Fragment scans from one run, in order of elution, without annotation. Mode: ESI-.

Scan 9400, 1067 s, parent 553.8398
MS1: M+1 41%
m/z = 85.9647 158.9381 162.9323 187.9408 202.9304 215.2251 215.2518 218.8644 241.3063 339.1364 467.3537 471.9819
Intensity = 12.57 14.69 15.17 16.63 14.33 100.00 62.55 12.55 12.72 11.95 11.82 10.97

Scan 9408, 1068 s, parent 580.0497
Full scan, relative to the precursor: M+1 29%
m/z = 154.1524 347.0305 367.0356 491.0460 511.0447 559.0347 560.0421 580.0499
Intensity = 0.59 0.91 10.25 1.55 1.05 2.25 0.97 100.00

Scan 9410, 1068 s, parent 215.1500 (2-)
m/z = 125.8725 126.8803 157.8625 166.9925 170.8702 182.8595 194.9871 219.0911
Intensity = 100.00 6.67 26.73 6.66 5.04 34.62 9.09 5.56

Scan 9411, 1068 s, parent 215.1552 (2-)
m/z = 122.8939 125.8725 126.8804 157.8626 166.9927 182.8594 194.9876
Intensity = 4.35 100.00 6.75 28.93 5.84 33.91 11.36

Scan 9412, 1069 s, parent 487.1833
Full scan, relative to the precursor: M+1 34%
m/z = 73.0398 85.0395 155.1392 173.0582 259.1071 263.7287 426.9897 487.1828
Intensity = 80.47 7.04 5.11 11.27 100.00 5.26 6.46 53.22

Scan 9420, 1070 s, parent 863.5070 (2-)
m/z = 60.5908 155.6520 213.0140 214.4189 219.0723 219.0973 222.6984 264.1859 268.1291 370.9646 410.6800 435.0182 533.1064 767.9981
Intensity = 44.35 44.17 100.00 44.24 94.19 71.54 48.20 42.42 43.22 42.29 43.16 48.13 43.19 42.42

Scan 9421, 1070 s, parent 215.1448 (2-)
m/z = 122.8936 125.8724 126.8804 157.8625 166.9924 170.8700 182.8592 194.9873 217.2616 217.2867
Intensity = 4.63 100.00 7.94 29.66 7.18 5.09 41.70 11.56 10.90 4.03

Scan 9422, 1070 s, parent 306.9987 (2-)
m/z = 56.7283 60.7610 96.9595 215.9441 266.9882 286.9924 290.1995 306.9999
Intensity = 2.39 4.36 2.90 25.81 9.16 29.96 2.37 100.00

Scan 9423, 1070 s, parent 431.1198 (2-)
m/z = 57.0085 60.9489 60.9519 108.0580 173.0580 187.0970 199.0373 223.5476 231.0748 301.6535 390.9946 399.1660 411.0032 431.1220
Intensity = 6.15 10.12 7.93 6.22 43.26 7.29 76.49 6.32 100.00 22.60 14.29 6.90 24.65 14.36

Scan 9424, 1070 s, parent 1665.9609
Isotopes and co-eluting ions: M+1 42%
m/z = 138.5090 290.4230 301.7096 527.9144 712.2306 715.4165
Intensity = 23.58 25.44 82.62 28.64 100.00 27.86

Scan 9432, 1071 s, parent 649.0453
m/z = 60.9453 60.9485 213.0146 215.0042 215.0288 301.7071 327.0070 347.0112 367.0172 435.0233 435.0842 580.0458 629.0380 649.0458
Intensity = 2.55 1.83 2.95 2.32 19.07 1.86 1.42 2.85 1.84 20.67 1.84 1.64 3.74 100.00

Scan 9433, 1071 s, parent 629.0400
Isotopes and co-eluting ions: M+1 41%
m/z = 218.0935 347.0104 609.0338 622.6214 629.0393
Intensity = 7.74 1.86 2.07 1.63 100.00

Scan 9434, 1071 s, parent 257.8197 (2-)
m/z = 219.8455 221.8425
Intensity = 47.97 100.00

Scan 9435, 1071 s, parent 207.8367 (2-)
m/z = 125.8724 127.8695 157.8625 159.8596 161.8853 162.8386 163.8465 176.8582 207.8362
Intensity = 53.76 100.00 13.34 25.59 4.40 42.21 38.57 5.04 4.15

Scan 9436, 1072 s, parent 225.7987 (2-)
m/z = 99.9249 141.9114 225.7986 243.8091
Intensity = 100.00 5.08 12.08 13.94

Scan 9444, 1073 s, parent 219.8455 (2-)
m/z = 129.8666 143.8985 158.8852 159.8944 160.8416 161.8564 166.8663 177.9034 184.8760 201.8351 201.8801 202.8867 218.1423 219.8455
Intensity = 2.26 0.95 1.21 1.82 6.95 0.58 0.59 0.54 1.28 1.65 0.71 1.69 1.23 100.00

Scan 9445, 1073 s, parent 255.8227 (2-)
m/z = 219.8455
Intensity = 100.00

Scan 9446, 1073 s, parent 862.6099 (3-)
m/z = 593.3604 710.7920 775.4064 781.3998
Intensity = 50.19 100.00 42.54 49.33

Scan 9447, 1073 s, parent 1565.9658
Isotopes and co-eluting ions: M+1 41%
m/z = 110.7212 111.7529 114.5458 174.2396 215.2272
Intensity = 6.26 6.62 6.35 6.34 100.00

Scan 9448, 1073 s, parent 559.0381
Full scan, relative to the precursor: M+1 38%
m/z = 196.9251 215.2171 215.2386 326.3105 329.9266 352.6964 519.6657 526.0800 539.0255 559.0361
Intensity = 1.63 26.42 1.38 1.80 1.85 1.75 2.07 1.80 3.02 100.00

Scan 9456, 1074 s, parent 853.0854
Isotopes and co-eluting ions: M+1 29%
m/z = 60.9407 60.9441 213.0146 217.7927 294.8739 312.6731 352.7614 410.1417 566.6074 638.5444 656.5658 701.9674 853.0869
Intensity = 23.99 23.80 16.54 12.79 10.47 11.89 13.79 10.29 11.07 13.32 11.86 16.83 100.00

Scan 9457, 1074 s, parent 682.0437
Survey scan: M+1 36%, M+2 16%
m/z = 60.9421 143.0104 197.9440 213.0146 229.0088 239.0104 248.3032 453.0336 581.0391 650.0513 682.0446
Intensity = 9.70 19.48 4.13 38.18 5.53 5.11 4.17 100.00 4.08 7.57 47.95

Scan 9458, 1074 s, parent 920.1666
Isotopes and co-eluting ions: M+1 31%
m/z = 76.9792 154.8731 448.1430 702.2689 920.1631
Intensity = 60.06 69.04 69.24 100.00 88.82

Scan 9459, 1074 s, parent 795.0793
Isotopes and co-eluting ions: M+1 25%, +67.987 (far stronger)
m/z = 67.9677 213.0149 332.9457 440.1770 550.6485 795.0767
Intensity = 22.09 30.71 25.63 26.71 25.61 100.00

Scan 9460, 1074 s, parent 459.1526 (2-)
m/z = 60.7838 215.7204 215.7473 245.0907 459.1508
Intensity = 7.31 17.76 16.49 100.00 32.81

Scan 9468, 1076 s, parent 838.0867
m/z = 60.9840 87.8997 149.8368 216.9771 217.0045 240.8896 290.2415 357.2845 360.7988 397.0777 748.5355 838.0798
Intensity = 11.84 14.18 13.60 17.77 100.00 12.34 12.59 13.04 12.70 11.35 14.44 34.59

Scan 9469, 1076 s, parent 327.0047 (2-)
m/z = 60.6255 62.2062 109.9983 139.2117 218.0182 259.0023 267.0052 278.9866 286.9912 301.6644 307.0017 327.0058
Intensity = 3.69 1.82 2.18 1.88 11.40 2.09 2.13 2.36 10.75 2.23 23.43 100.00

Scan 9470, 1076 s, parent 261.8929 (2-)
m/z = 153.8680 160.8417 184.8764 202.8870 210.8921 219.8454 220.8533 223.8396 224.9075 225.7984 228.9025 242.9188 246.8692 261.8929
Intensity = 6.49 46.70 6.54 7.66 11.46 100.00 7.57 41.11 9.84 6.30 23.34 23.55 46.56 53.96

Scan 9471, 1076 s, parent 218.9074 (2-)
m/z = 127.8698 129.8663 142.8968 158.8925 159.8925 160.8414 170.9866 174.9899 175.0370 178.9929 198.9817 198.9992 201.8348 201.8802
Intensity = 19.60 31.36 21.11 30.16 21.22 100.00 23.33 70.70 22.32 20.87 45.02 35.92 39.34 19.39

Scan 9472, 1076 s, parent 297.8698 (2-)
m/z = 125.8726 217.3845 219.8454 228.9039 242.9196 246.8691 260.8848 261.8928
Intensity = 4.00 5.65 44.90 5.04 4.69 19.70 26.46 100.00

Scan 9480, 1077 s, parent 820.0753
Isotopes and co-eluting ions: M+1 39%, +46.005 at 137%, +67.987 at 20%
m/z = 123.9265 177.1371 209.9750 218.8943 218.9186 383.7716 424.5037 471.4744 549.4662 555.6619 669.8306 708.1816 820.0753
Intensity = 11.92 11.79 12.19 22.96 32.15 12.94 12.16 11.57 11.64 12.27 12.09 12.56 100.00

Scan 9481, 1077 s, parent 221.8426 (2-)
m/z = 145.8982 154.9920 161.8937 162.8385 176.8364 184.8756 186.8729 201.8790 202.8871 203.8323 204.8831 215.8999 215.9267 221.8425
Intensity = 0.66 0.55 1.26 7.91 1.96 0.82 0.81 0.75 0.79 2.35 1.05 0.95 1.65 100.00

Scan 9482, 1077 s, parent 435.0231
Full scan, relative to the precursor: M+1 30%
m/z = 60.9437 152.9952 301.7032 308.0041 327.0061 347.0122 367.0156 395.0105 415.0156 435.0232
Intensity = 0.82 0.70 1.70 0.54 2.36 2.68 0.67 0.54 1.93 100.00

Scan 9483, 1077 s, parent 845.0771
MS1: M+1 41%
m/z = 61.9910 72.0412 153.9596 531.1562 845.0696
Intensity = 43.58 39.28 36.28 43.33 100.00

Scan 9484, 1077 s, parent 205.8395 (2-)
m/z = 125.8724 157.8626 160.8417 161.8494
Intensity = 100.00 25.63 27.39 24.93

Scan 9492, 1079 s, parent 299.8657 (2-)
m/z = 60.9433 68.9948 112.9847 187.9415 219.8451 221.8425 242.9196 243.9303 246.8689 248.8666 260.8853 261.8929 262.8816 263.8899
Intensity = 7.50 20.53 68.95 4.96 21.53 44.87 4.95 5.74 9.66 19.57 11.95 48.54 32.01 100.00

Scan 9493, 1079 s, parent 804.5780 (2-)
m/z = 60.9402 78.3413 99.0526 100.6165 111.0582 113.7731 147.4069 185.7419 221.5552 255.2336 281.2488 646.9895
Intensity = 65.43 24.46 22.42 25.15 22.95 24.07 25.81 23.23 21.63 49.07 100.00 25.15

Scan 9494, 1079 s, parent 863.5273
m/z = 60.9365 60.9412 60.9482 213.0166 272.3402 435.0244 701.6595
Intensity = 47.92 82.32 50.46 100.00 45.31 48.65 54.91

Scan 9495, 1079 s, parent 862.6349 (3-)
m/z = 219.0222 278.2014 301.7132 435.0157 649.0525 2370.7932 2502.6248
Intensity = 100.00 21.92 20.68 23.73 25.56 25.05 22.71

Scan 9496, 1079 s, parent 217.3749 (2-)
m/z = 125.8723 127.8695 128.8773 140.8991 145.0261 156.8945 159.8595 172.8667 172.9923 181.8970 184.8578
Intensity = 5.59 100.00 8.32 4.71 7.30 8.04 28.12 4.32 12.34 5.28 4.37

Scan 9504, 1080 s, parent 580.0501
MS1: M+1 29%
m/z = 51.9485 109.0662 233.0983 268.7709 292.2699 367.0349 491.0457 559.0339 560.0435 580.0501
Intensity = 0.61 0.54 0.69 0.63 0.58 8.92 1.37 1.97 1.86 100.00

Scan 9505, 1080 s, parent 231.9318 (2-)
m/z = 84.9378 99.9249 100.9327 115.9198 116.9276 127.8695 129.9359 142.9436 143.9515 144.9229 157.9305 175.9415 186.9342 187.9417
Intensity = 20.40 98.29 37.06 60.69 50.34 46.97 32.25 41.31 43.26 23.33 14.88 100.00 47.56 60.55

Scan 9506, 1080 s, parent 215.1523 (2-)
m/z = 122.8933 125.8724 126.8805 157.8626 182.8591 194.9872
Intensity = 4.22 100.00 8.11 30.59 22.20 8.04

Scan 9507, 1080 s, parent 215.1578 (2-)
m/z = 122.8931 125.8724 126.8803 157.8626 166.9914 170.8702 182.8593 194.9872
Intensity = 4.88 100.00 6.05 27.29 6.67 4.69 26.03 7.52

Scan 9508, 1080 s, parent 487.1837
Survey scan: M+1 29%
m/z = 53.8992 73.0397 86.9076 158.0317 158.9823 173.0583 181.1933 202.1480 223.2252 259.1066 259.1347 390.1693 468.2254 487.1846
Intensity = 5.36 69.09 5.06 6.00 5.48 7.40 4.85 4.59 5.28 100.00 7.56 4.81 5.18 48.97

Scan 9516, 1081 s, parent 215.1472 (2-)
m/z = 125.8725 126.8802 157.8627 166.9923 170.8702 182.8596 194.9872 218.9845
Intensity = 100.00 7.92 32.81 5.38 4.03 27.00 10.13 5.59

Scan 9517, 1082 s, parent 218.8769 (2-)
m/z = 61.9872 129.8665 142.8974 158.8927 160.8414 170.9873 174.9893 175.0369 178.9924 190.9918 198.9816 199.0002 201.8358 215.9532
Intensity = 29.44 42.76 27.67 57.77 71.86 31.47 72.28 35.11 28.81 27.82 38.12 37.81 63.29 100.00

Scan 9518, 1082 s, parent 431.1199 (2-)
m/z = 60.9404 60.9434 69.3911 113.7495 143.0490 162.8385 171.0555 173.0584 187.0967 199.0375 231.0751 390.9962 411.0021 431.1217
Intensity = 6.03 13.20 5.64 5.82 8.26 6.01 9.43 49.53 7.98 68.36 100.00 18.80 25.00 20.96

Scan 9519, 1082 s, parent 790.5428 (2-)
m/z = 60.6427 60.6456 65.4069 65.4108 68.9773 70.6380 121.6151 183.5992 209.0883 217.5776 270.3209 301.6957
Intensity = 14.86 15.09 17.03 16.43 14.69 13.46 13.12 15.89 16.83 100.00 13.38 15.71

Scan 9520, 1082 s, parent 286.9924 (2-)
m/z = 59.0558 60.6409 60.6439 69.0907 206.9870 216.9875 217.5673 226.9928 236.9953 238.9919 246.9988 266.9855 286.9924 301.6606
Intensity = 2.58 2.57 3.53 2.64 2.91 5.54 15.52 5.08 4.19 2.93 3.45 20.80 100.00 3.13

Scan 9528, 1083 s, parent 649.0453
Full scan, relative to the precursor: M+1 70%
m/z = 60.9465 213.0140 215.0235 301.7033 347.0119 362.4049 367.0230 387.0247 434.0242 435.0224 481.0161 567.8143 629.0417 649.0460
Intensity = 3.32 3.09 19.76 3.34 2.05 1.37 2.07 1.91 1.46 19.91 1.42 1.52 3.14 100.00

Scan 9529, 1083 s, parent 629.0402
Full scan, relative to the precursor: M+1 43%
m/z = 110.9987 144.8470 218.0865 218.1134 273.8812 506.5492 609.0305 629.0397
Intensity = 1.66 1.47 5.42 2.57 1.54 1.56 2.42 100.00

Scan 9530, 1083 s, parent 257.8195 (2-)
m/z = 219.8455 221.8425
Intensity = 46.12 100.00

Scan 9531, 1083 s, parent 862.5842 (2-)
m/z = 60.6904 67.8840 81.4981 98.0971 107.9307 113.6637 213.0150 216.7452 494.0859
Intensity = 28.56 14.64 15.18 13.57 15.83 13.04 26.61 100.00 14.60

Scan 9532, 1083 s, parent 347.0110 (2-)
m/z = 60.6895 62.2299 65.2563 72.0944 163.3669 176.2301 216.7433 219.3375 301.7006 306.9986 327.0064 347.0119
Intensity = 5.46 2.20 2.33 2.29 2.45 2.32 21.48 2.34 3.63 10.93 26.59 100.00

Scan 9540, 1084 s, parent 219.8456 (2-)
m/z = 129.8667 143.8983 158.8855 159.8936 160.8416 161.8562 184.8766 201.8346 201.8821 202.8866 218.1385 219.8455
Intensity = 1.95 0.84 0.57 1.25 3.90 0.63 0.99 1.34 0.85 1.54 0.96 100.00

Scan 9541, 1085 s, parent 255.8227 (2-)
m/z = 219.8454
Intensity = 100.00

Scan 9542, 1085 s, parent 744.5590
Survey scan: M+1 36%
m/z = 54.0412 68.0527 188.9407 215.2250 237.2778 255.2325 281.2493 601.1566 687.2856
Intensity = 6.50 6.59 6.71 90.87 6.98 54.05 100.00 10.03 7.23

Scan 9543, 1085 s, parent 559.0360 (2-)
m/z = 60.5803 99.0602 102.6878 129.2342 143.4080 148.7155 219.4390 238.4279 289.1418 356.4492 388.4787 539.0195 551.2420 559.0359
Intensity = 3.24 1.70 1.99 2.03 2.41 1.93 7.06 2.01 2.45 1.94 1.81 2.35 1.74 100.00

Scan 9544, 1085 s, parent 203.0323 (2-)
m/z = 99.9249 123.8772 159.0422 160.8922 161.8932 166.8324 203.0323
Intensity = 4.21 4.31 100.00 27.93 6.38 4.42 36.16

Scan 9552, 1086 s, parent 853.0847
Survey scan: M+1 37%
m/z = 60.9407 60.9437 70.0205 76.9060 121.9632 126.9992 213.0133 461.5338 701.8986 853.0878
Intensity = 12.72 14.40 8.26 6.88 8.34 7.60 20.15 8.52 11.02 100.00

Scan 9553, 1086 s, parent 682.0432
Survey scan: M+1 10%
m/z = 60.9381 60.9415 75.8755 143.0106 213.0141 229.0106 239.0108 296.0659 383.0349 453.0336 611.2932 650.0548 658.7349 682.0445
Intensity = 8.40 9.01 4.83 23.46 44.78 4.55 8.33 4.32 5.35 100.00 4.52 11.69 4.71 52.34

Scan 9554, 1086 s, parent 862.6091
m/z = 183.8226 187.9192 202.9957 213.0139 218.9912 290.0878 727.0651
Intensity = 28.17 22.67 23.84 53.74 100.00 22.99 25.55

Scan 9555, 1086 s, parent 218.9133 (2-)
m/z = 61.9871 127.8695 129.8663 158.8924 159.8935 160.8414 170.9865 172.8832 174.9893 175.0365 198.9820 198.9997 201.8346 202.8866
Intensity = 45.45 30.65 51.01 37.81 31.24 91.18 31.80 31.47 100.00 30.81 51.01 48.48 97.98 31.52

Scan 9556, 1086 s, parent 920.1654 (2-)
m/z = 67.2917 98.6149 99.9842 140.8002 145.5828 702.1810 920.1569 940.7990
Intensity = 49.58 56.01 51.56 55.03 54.79 100.00 70.51 56.74

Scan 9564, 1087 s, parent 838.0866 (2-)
m/z = 152.9947 281.1928 301.7033 315.7711 606.2358 702.1040 838.0855
Intensity = 2.04 1.77 5.10 1.79 2.01 2.36 100.00

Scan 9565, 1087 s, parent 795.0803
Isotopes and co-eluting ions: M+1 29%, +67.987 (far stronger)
m/z = 213.0151 433.1622 467.8555 795.0777
Intensity = 29.71 25.15 33.20 100.00

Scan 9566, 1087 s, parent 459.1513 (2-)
m/z = 60.6550 217.3568 245.0910 459.1510
Intensity = 6.62 22.27 100.00 33.52

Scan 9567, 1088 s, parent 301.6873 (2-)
m/z = 60.9435 94.6768 109.4805 112.9851 140.9492 153.3911 170.7107 221.8430 223.8409 248.8695 262.8818 263.8896 264.8816 265.8889
Intensity = 24.24 11.36 11.32 24.56 10.96 11.05 11.52 42.04 17.91 14.92 32.71 100.00 17.47 66.99

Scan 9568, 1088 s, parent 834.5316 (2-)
m/z = 60.9372 60.9406 61.0934 61.7224 67.0554 111.4618 152.9947 283.2645 301.6547 346.8925 572.1196 587.1639 702.3264
Intensity = 47.85 39.48 22.85 23.99 19.63 22.61 42.41 100.00 52.54 24.80 25.85 23.38 46.39

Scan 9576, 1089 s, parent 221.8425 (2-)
m/z = 60.9418 145.8983 160.8858 161.8942 162.8387 176.8366 177.0349 184.8770 186.8729 202.8879 203.8315 204.8838 221.8426
Intensity = 0.56 0.74 0.68 1.32 4.74 1.64 0.62 0.58 0.68 0.77 1.27 1.06 100.00

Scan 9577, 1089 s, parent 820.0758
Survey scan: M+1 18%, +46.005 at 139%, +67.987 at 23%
m/z = 60.9419 155.2017 701.6226 820.0719
Intensity = 29.59 19.27 29.93 100.00

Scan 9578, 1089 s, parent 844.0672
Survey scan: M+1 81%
m/z = 215.9087 215.9353 328.3680 349.8178
Intensity = 100.00 45.58 15.70 12.93

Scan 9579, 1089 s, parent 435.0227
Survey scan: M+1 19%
m/z = 60.9431 75.0808 96.0323 152.9956 244.0645 327.0053 347.0111 395.0070 415.0214 435.0232
Intensity = 1.59 0.58 0.54 0.78 0.68 1.99 2.52 0.85 2.81 100.00

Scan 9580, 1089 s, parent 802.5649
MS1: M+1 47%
m/z = 60.9397 255.2323 279.2333 335.1490 702.2465
Intensity = 77.73 41.70 100.00 24.71 30.96

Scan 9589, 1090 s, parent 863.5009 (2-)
m/z = 60.9420 69.0415 102.4245 116.5504 213.0143 362.7715 702.1094 761.1122
Intensity = 100.00 26.70 28.60 29.40 46.93 29.08 44.94 31.87

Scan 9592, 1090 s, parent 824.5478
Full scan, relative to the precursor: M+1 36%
m/z = 60.9377 60.9410 100.9245 204.1374 255.2336 567.4897 702.3325
Intensity = 100.00 56.98 43.31 46.70 47.61 49.24 79.49

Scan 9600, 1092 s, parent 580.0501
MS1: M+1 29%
m/z = 64.9248 190.0172 325.3171 337.8667 367.0358 379.8635 384.6887 491.0461 559.0358 560.0427 580.0502
Intensity = 0.64 0.63 0.65 0.74 9.29 0.92 0.65 1.45 2.19 1.27 100.00

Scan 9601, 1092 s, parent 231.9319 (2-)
m/z = 84.9377 99.9249 100.9328 115.9198 116.9278 127.8695 129.9357 142.9437 143.9514 144.9229 175.9415 186.9338 187.9416 215.5803
Intensity = 22.00 87.30 41.33 69.82 48.75 45.73 31.03 34.38 48.44 25.10 100.00 50.20 67.77 21.88

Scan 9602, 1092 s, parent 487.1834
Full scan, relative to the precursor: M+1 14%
m/z = 73.0397 156.0040 173.0576 219.0759 219.1006 259.1064 301.1240 487.1826
Intensity = 73.10 5.82 7.22 18.52 11.22 100.00 7.46 67.63

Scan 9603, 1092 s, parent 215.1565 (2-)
m/z = 122.8937 125.8724 126.8803 157.8627 166.9924 170.8708 182.8593 194.9874 219.3003
Intensity = 4.47 100.00 7.37 29.64 6.11 4.62 20.87 10.49 4.55

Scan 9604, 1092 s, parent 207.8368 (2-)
m/z = 125.8725 127.8695 157.8626 159.8597 161.8850 162.8386 163.8465 163.9857 176.8584 207.8396
Intensity = 53.32 100.00 11.96 22.14 4.30 41.80 38.09 4.42 5.44 5.24

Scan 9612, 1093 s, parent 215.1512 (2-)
m/z = 125.8724 126.8802 157.8626 166.9922 182.8590 194.9875 219.0733
Intensity = 100.00 6.90 29.20 4.63 30.76 10.28 4.49

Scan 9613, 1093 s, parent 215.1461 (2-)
m/z = 125.8724 126.8800 157.8625 166.9917 182.8596 194.9873 218.9824
Intensity = 100.00 6.07 30.54 6.49 22.84 8.36 6.56

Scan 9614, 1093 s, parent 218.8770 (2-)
m/z = 60.7579 61.9873 129.8663 157.8841 158.8940 160.8414 170.9871 172.8830 174.9893 178.9926 198.9820 198.9994 201.8348 215.9553
Intensity = 24.54 42.79 32.90 24.55 47.22 41.35 29.95 26.88 87.17 27.06 29.80 38.51 51.98 100.00

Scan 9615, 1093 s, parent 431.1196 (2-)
m/z = 54.1610 57.0082 57.9301 60.5904 79.4567 149.2446 173.0582 187.0965 199.0375 218.9803 231.0754 390.9950 411.0063 431.1210
Intensity = 8.04 7.79 6.81 8.88 7.13 8.25 53.37 8.88 67.45 34.37 100.00 21.86 19.47 19.08

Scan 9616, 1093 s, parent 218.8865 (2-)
m/z = 61.9872 127.8696 129.8665 142.8969 158.8920 160.8412 170.9876 172.8836 174.9896 175.0371 178.9927 198.9818 198.9995 201.8347
Intensity = 59.05 29.01 50.36 33.93 42.11 73.72 34.94 39.40 100.00 38.84 38.48 46.47 28.04 54.01

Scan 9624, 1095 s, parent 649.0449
m/z = 60.9471 213.0154 215.0228 222.9479 347.0136 367.0189 387.0259 435.0231 488.1830 521.0178 540.0404 580.0501 629.0389 649.0461
Intensity = 2.48 1.98 19.07 1.47 2.88 2.50 1.73 19.54 1.42 1.75 1.49 1.59 3.33 100.00

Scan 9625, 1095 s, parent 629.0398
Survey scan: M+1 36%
m/z = 60.9418 60.9452 89.0790 118.0248 211.1510 214.9544 214.9794 215.0125 215.0472 267.1923 324.0845 504.5913 609.0269 629.0395
Intensity = 2.76 2.44 1.32 1.37 1.40 1.61 2.21 12.30 2.89 1.45 1.44 1.43 2.43 100.00

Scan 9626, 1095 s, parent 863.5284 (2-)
m/z = 60.6221 108.8428 213.0153 218.0892 218.1133 224.3984 226.2667 285.8272
Intensity = 67.27 35.43 74.29 82.33 100.00 48.08 41.49 37.73

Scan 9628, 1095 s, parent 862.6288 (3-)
m/z = 301.6588 702.3525 991.2211 2468.1338
Intensity = 100.00 46.32 37.02 36.39

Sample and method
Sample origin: Danio rerio
Acquired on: Thermo Q Exactive HF-X Orbitrap
Sample: material: muscle; genotype: wild type; method: reversed phase C18, positive/negative switching, lipidomics; time: 4 weeks; chromatography: Reversed phase; ACQUITY UPLC BEH C18 (100 x 2.1mm,1.7um)
Data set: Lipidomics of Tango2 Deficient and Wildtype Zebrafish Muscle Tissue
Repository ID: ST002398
